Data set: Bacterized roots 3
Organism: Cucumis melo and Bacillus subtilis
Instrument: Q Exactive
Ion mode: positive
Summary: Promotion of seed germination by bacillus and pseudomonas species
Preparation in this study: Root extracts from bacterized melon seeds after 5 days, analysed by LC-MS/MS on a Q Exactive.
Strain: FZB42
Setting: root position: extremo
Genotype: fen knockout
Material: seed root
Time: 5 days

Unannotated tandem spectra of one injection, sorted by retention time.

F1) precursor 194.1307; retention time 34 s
| m/z | rel. int. |
|---|---|
| 107.0488 | 3 |
| 135.0438 | 18 |
| 176.1181 | 13 |
| 188.9243 | 1 |
| 194.1301 | 100 |
